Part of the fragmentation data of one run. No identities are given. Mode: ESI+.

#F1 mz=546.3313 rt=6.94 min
pk 97.028 19
pk 142.950 16
pk 217.934 6
pk 218.080 10
pk 256.836 13
pk 263.033 19
pk 263.212 4
pk 264.042 17
pk 270.950 12
pk 274.916 13
pk 294.162 14
pk 319.050 11
pk 319.116 24
pk 322.091 17
pk 349.048 12
pk 375.133 23
pk 375.166 75
pk 375.925 6
pk 376.179 17
pk 394.171 17
pk 431.238 20
pk 432.202 12
pk 432.252 11
pk 487.077 18
pk 487.291 100
pk 488.285 40
pk 489.308 9
pk 509.281 13
pk 526.905 15
pk 531.357 6

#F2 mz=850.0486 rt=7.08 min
pk 200.143 13
pk 227.927 10
pk 242.936 17
pk 245.925 16
pk 246.072 11
pk 253.950 9
pk 261.964 21
pk 267.018 8
pk 299.924 23
pk 317.937 10
pk 319.934 23
pk 340.905 9
pk 348.956 9
pk 353.913 17
pk 422.960 11
pk 431.882 10
pk 488.189 12
pk 488.294 13
pk 503.931 15
pk 504.932 8
pk 523.931 14
pk 545.956 10
pk 583.983 14
pk 603.216 11
pk 675.989 22
pk 676.882 9
pk 693.934 11
pk 695.979 13
pk 747.419 9
pk 805.545 12
pk 808.001 100
pk 808.060 14
pk 808.977 13
pk 809.021 16
pk 810.017 9
pk 850.055 53

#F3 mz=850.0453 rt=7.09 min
pk 245.926 6
pk 248.920 6
pk 249.906 6
pk 268.893 6
pk 268.924 8
pk 272.783 10
pk 291.937 6
pk 302.306 5
pk 328.988 10
pk 348.981 6
pk 368.959 6
pk 431.946 3
pk 439.981 5
pk 478.785 6
pk 490.952 5
pk 516.660 3
pk 518.240 10
pk 541.966 6
pk 543.965 5
pk 546.913 5
pk 563.926 4
pk 563.971 4
pk 613.924 8
pk 655.862 6
pk 655.992 5
pk 675.906 6
pk 675.979 24
pk 677.969 10
pk 733.552 5
pk 734.716 5
pk 805.362 8
pk 808.006 100
pk 808.928 8
pk 809.008 21
pk 810.029 5
pk 846.594 4

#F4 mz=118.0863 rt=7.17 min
pk 118.067 21
pk 118.087 100
pk 118.118 15

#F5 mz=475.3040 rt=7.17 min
pk 82.947 18
pk 142.941 11
pk 215.127 6
pk 247.179 21
pk 251.043 79
pk 252.056 31
pk 269.050 13
pk 278.158 17
pk 284.131 8
pk 284.265 19
pk 286.107 16
pk 307.111 61
pk 308.112 21
pk 312.238 6
pk 334.209 19
pk 341.698 6
pk 363.168 86
pk 364.167 16
pk 386.898 11
pk 395.167 9
pk 419.190 34
pk 419.240 100
pk 420.195 6
pk 420.227 17
pk 440.020 6
pk 441.196 6
pk 466.047 7

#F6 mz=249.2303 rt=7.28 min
pk 124.091 17
pk 186.095 15
pk 232.109 21
pk 246.954 8
pk 249.234 100

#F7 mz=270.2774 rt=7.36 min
pk 248.206 5
pk 270.277 100

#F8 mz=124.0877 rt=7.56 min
pk 123.083 13
pk 124.033 22
pk 124.086 100
pk 124.363 4

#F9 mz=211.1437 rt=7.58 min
pk 168.185 8
pk 211.144 100

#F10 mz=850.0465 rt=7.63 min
pk 100.026 9
pk 175.992 7
pk 194.010 7
pk 200.133 9
pk 234.961 6
pk 271.888 9
pk 276.915 8
pk 293.906 7
pk 295.181 7
pk 299.934 9
pk 319.872 6
pk 319.937 9
pk 320.912 7
pk 331.211 8
pk 359.935 10
pk 374.448 6
pk 411.912 6
pk 413.910 6
pk 429.652 6
pk 437.281 7
pk 439.968 9
pk 439.993 7
pk 471.978 6
pk 495.959 7
pk 563.969 15
pk 583.976 9
pk 652.338 8
pk 675.976 9
pk 676.976 7
pk 758.458 9
pk 807.884 17
pk 807.999 100
pk 808.955 16
pk 809.027 15
pk 847.347 7
pk 850.047 40

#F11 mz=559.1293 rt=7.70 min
pk 166.921 38
pk 169.048 42
pk 223.049 100
pk 224.072 47
pk 286.005 67
pk 287.773 15
pk 294.035 35
pk 299.078 22
pk 301.070 64
pk 317.310 27
pk 345.182 35
pk 349.178 42
pk 353.226 42
pk 357.077 67
pk 360.190 18
pk 371.106 45
pk 372.083 24
pk 373.092 24
pk 373.274 16
pk 374.098 67
pk 375.082 44
pk 375.784 9
pk 431.053 52
pk 455.379 41
pk 462.869 43
pk 485.414 22
pk 499.217 35
pk 515.098 27
pk 523.154 22
pk 542.396 28
pk 557.272 35

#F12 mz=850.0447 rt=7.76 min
pk 106.963 9
pk 228.912 12
pk 241.948 23
pk 243.945 15
pk 262.011 12
pk 265.104 25
pk 276.969 17
pk 299.931 13
pk 306.122 11
pk 319.930 19
pk 432.664 12
pk 438.173 10
pk 451.122 9
pk 451.934 20
pk 471.962 12
pk 482.014 9
pk 487.751 15
pk 493.218 7
pk 537.349 15
pk 543.892 11
pk 593.455 13
pk 621.510 14
pk 633.958 10
pk 655.897 11
pk 655.989 10
pk 675.941 14
pk 675.973 19
pk 677.003 8
pk 693.970 11
pk 695.992 7
pk 765.958 8
pk 807.482 7
pk 807.829 14
pk 807.991 100
pk 809.009 36
pk 850.034 53

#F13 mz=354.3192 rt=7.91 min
pk 99.056 18
pk 113.059 38
pk 135.070 16
pk 229.093 6
pk 247.125 15
pk 248.213 28
pk 313.265 28
pk 331.299 100
pk 352.377 15
pk 354.316 45

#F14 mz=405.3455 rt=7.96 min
pk 122.943 4
pk 232.019 4
pk 262.858 9
pk 268.069 6
pk 289.269 7
pk 359.331 8
pk 378.164 6
pk 387.289 8
pk 387.338 34
pk 388.335 19
pk 403.194 4
pk 403.312 7
pk 405.349 100

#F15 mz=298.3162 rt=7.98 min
pk 154.118 23
pk 239.235 22
pk 241.025 16
pk 242.095 14
pk 255.262 20
pk 256.236 37
pk 256.264 100
pk 257.268 40
pk 261.258 17
pk 280.303 15

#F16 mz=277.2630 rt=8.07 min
pk 127.879 4
pk 173.131 16
pk 203.111 24
pk 205.101 13
pk 259.111 8
pk 277.266 100

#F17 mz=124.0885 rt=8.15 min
pk 124.087 100

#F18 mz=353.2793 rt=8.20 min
pk 87.030 92
pk 95.086 66
pk 139.148 61
pk 147.066 61
pk 231.110 54
pk 241.100 63
pk 263.235 100
pk 331.302 51
pk 347.326 76
pk 351.173 42

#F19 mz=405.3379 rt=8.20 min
pk 97.063 2
pk 158.083 2
pk 225.066 2
pk 264.140 3
pk 276.751 1
pk 352.059 1
pk 390.233 1
pk 403.320 2
pk 405.335 100

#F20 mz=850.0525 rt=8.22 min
pk 155.983 4
pk 212.922 3
pk 227.932 7
pk 233.907 4
pk 240.973 4
pk 247.921 4
pk 256.977 4
pk 292.926 4
pk 299.933 6
pk 319.931 7
pk 328.969 4
pk 338.909 4
pk 339.962 4
pk 344.947 3
pk 357.976 3
pk 358.947 3
pk 359.936 6
pk 417.141 3
pk 431.940 7
pk 451.949 4
pk 462.001 3
pk 471.964 3
pk 523.962 8
pk 543.965 6
pk 561.975 3
pk 563.963 5
pk 564.937 4
pk 655.916 3
pk 655.962 4
pk 675.984 22
pk 676.968 6
pk 807.797 5
pk 808.008 100
pk 809.008 20
pk 810.010 11
pk 850.044 37

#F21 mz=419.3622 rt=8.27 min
pk 111.122 10
pk 123.117 6
pk 133.086 3
pk 184.884 8
pk 219.064 8
pk 242.843 9
pk 247.211 9
pk 317.304 6
pk 336.947 9
pk 361.292 8
pk 373.364 15
pk 374.355 12
pk 401.352 13
pk 402.359 7
pk 403.361 12
pk 417.322 5
pk 419.365 100

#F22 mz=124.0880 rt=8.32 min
pk 106.072 11
pk 124.087 100

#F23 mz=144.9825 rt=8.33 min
pk 86.033 14
pk 102.003 5
pk 121.966 100
pk 144.985 53

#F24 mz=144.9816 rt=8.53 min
pk 103.961 5
pk 121.963 100
pk 131.967 23

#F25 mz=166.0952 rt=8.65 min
pk 121.085 78
pk 139.121 100

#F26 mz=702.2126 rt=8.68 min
pk 149.049 11
pk 207.022 8
pk 223.061 54
pk 224.077 7
pk 225.045 19
pk 225.068 9
pk 226.042 7
pk 266.996 18
pk 281.055 21
pk 285.009 44
pk 286.009 10
pk 297.075 27
pk 298.081 8
pk 299.064 60
pk 300.062 19
pk 341.018 14
pk 342.985 8
pk 355.013 15
pk 355.070 71
pk 356.082 14
pk 357.062 8
pk 358.053 8
pk 359.025 42
pk 360.027 10
pk 361.024 9
pk 371.038 11
pk 371.101 100
pk 372.105 27
pk 373.087 16
pk 429.089 23
pk 430.093 10
pk 431.080 10
pk 445.117 38
pk 446.081 11
pk 446.123 29
pk 447.117 22

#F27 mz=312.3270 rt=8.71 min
pk 145.105 28
pk 181.029 23
pk 276.098 19
pk 279.031 8
pk 293.109 22
pk 310.208 24
pk 310.264 16
pk 310.283 18
pk 310.322 23
pk 312.331 100

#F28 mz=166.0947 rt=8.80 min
pk 109.072 15
pk 120.083 16
pk 166.096 100

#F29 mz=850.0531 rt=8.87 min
pk 177.982 8
pk 193.903 8
pk 223.055 13
pk 225.078 7
pk 245.908 8
pk 245.949 11
pk 246.923 17
pk 247.914 7
pk 248.918 7
pk 266.937 7
pk 300.917 10
pk 347.949 9
pk 355.019 9
pk 355.074 9
pk 357.948 7
pk 372.109 6
pk 391.931 7
pk 413.967 8
pk 431.925 11
pk 440.002 10
pk 456.894 6
pk 475.926 7
pk 529.461 7
pk 543.954 7
pk 655.964 7
pk 675.944 9
pk 675.987 20
pk 685.411 8
pk 696.016 8
pk 807.922 13
pk 808.009 100
pk 808.093 10
pk 808.969 13
pk 809.013 20
pk 847.656 6
pk 850.044 42

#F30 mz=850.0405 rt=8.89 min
pk 187.080 6
pk 212.912 6
pk 236.952 6
pk 246.925 9
pk 250.925 6
pk 285.026 5
pk 299.933 6
pk 319.944 9
pk 320.943 5
pk 334.139 8
pk 335.960 6
pk 357.195 6
pk 363.934 6
pk 370.078 7
pk 387.023 5
pk 391.925 6
pk 431.958 6
pk 500.003 7
pk 523.944 8
pk 544.952 6
pk 551.096 6
pk 566.941 9
pk 583.961 9
pk 655.964 5
pk 655.988 6
pk 675.945 9
pk 676.002 9
pk 685.406 10
pk 685.447 12
pk 807.847 9
pk 807.925 13
pk 807.990 100
pk 808.884 9
pk 809.014 25
pk 810.029 7
pk 850.046 47

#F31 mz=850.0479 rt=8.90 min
pk 187.088 8
pk 189.139 6
pk 190.902 5
pk 229.935 7
pk 231.918 7
pk 232.919 5
pk 246.931 5
pk 248.913 7
pk 295.922 7
pk 299.154 5
pk 299.916 5
pk 299.936 5
pk 327.953 5
pk 339.938 13
pk 355.080 6
pk 359.927 6
pk 412.944 6
pk 431.893 6
pk 440.990 5
pk 441.987 5
pk 451.935 5
pk 460.973 5
pk 481.982 6
pk 543.959 8
pk 563.960 8
pk 578.709 5
pk 583.974 5
pk 584.980 7
pk 660.605 5
pk 675.974 16
pk 685.312 7
pk 696.460 7
pk 808.003 100
pk 808.434 6
pk 809.001 10
pk 850.052 16

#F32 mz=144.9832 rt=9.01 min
pk 85.040 22
pk 98.054 19
pk 101.073 19
pk 103.957 8
pk 121.966 78
pk 131.961 18
pk 144.987 100

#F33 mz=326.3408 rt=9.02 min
pk 170.009 4
pk 211.068 12
pk 256.249 10
pk 270.280 3
pk 309.230 5
pk 323.100 6
pk 324.326 10
pk 326.337 100

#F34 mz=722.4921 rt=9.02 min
pk 88.905 6
pk 234.170 9
pk 251.048 16
pk 327.082 10
pk 328.075 9
pk 361.906 5
pk 383.132 39
pk 384.140 4
pk 386.968 7
pk 387.003 5
pk 439.193 26
pk 440.185 6
pk 495.252 36
pk 496.177 6
pk 496.265 12
pk 547.837 5
pk 551.162 5
pk 551.319 45
pk 552.243 5
pk 552.300 15
pk 552.342 8
pk 575.237 6
pk 607.388 37
pk 608.365 9
pk 608.529 8
pk 609.421 5
pk 610.441 5
pk 626.607 5
pk 663.349 7
pk 663.452 100
pk 664.446 42
pk 665.467 13
pk 666.545 5
pk 685.307 8
pk 685.375 11
pk 685.433 26

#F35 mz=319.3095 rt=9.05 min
pk 124.083 100
pk 199.056 86
pk 261.171 65
pk 317.300 63

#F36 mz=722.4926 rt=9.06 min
pk 181.082 21
pk 213.054 11
pk 251.045 14
pk 252.111 14
pk 286.049 22
pk 295.175 15
pk 301.132 15
pk 308.104 12
pk 319.183 14
pk 319.305 21
pk 327.074 26
pk 328.085 10
pk 363.184 16
pk 383.141 24
pk 433.945 10
pk 439.208 49
pk 440.201 26
pk 461.424 15
pk 494.387 11
pk 495.265 73
pk 496.292 11
pk 551.242 14
pk 551.331 26
pk 552.322 39
pk 554.367 17
pk 602.194 14
pk 607.393 43
pk 608.325 15
pk 608.374 35
pk 652.912 13
pk 663.452 100
pk 664.354 12
pk 664.458 35
pk 665.444 26
pk 670.353 14
pk 685.406 19

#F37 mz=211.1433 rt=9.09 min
pk 194.084 100

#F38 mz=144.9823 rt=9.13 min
pk 103.950 12
pk 121.967 100
pk 127.080 16
pk 131.972 4
pk 144.980 56

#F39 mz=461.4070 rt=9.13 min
pk 91.051 13
pk 183.206 9
pk 277.789 7
pk 290.953 8
pk 293.147 6
pk 294.995 16
pk 297.091 10
pk 304.280 10
pk 315.215 8
pk 393.832 3
pk 421.331 3
pk 443.338 10
pk 443.399 40
pk 443.791 6
pk 444.234 7
pk 444.417 7
pk 458.020 3
pk 459.394 8
pk 461.411 100

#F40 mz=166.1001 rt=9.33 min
pk 110.062 70
pk 119.050 100
pk 124.083 82
pk 140.052 37
pk 149.061 67

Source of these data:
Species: Staphylococcus haemolyticus
Mass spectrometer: maXis
Study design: Staphylococcus strains isolated from healthy human skin were cultured and their extracts analysed by LC-MS/MS. The data were used to find non-ribosomal peptides (e.g. lugdunin) by matching spectra to genomes. Some extracts were cleaned with a phospholipid removal kit and others were not.
Run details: extract: methanol; medium: Tryptic Soy Broth; material: bacterial culture supernatant extract; setting: healthy human skin isolate
Study: Staphylococcus healthy skin isolates
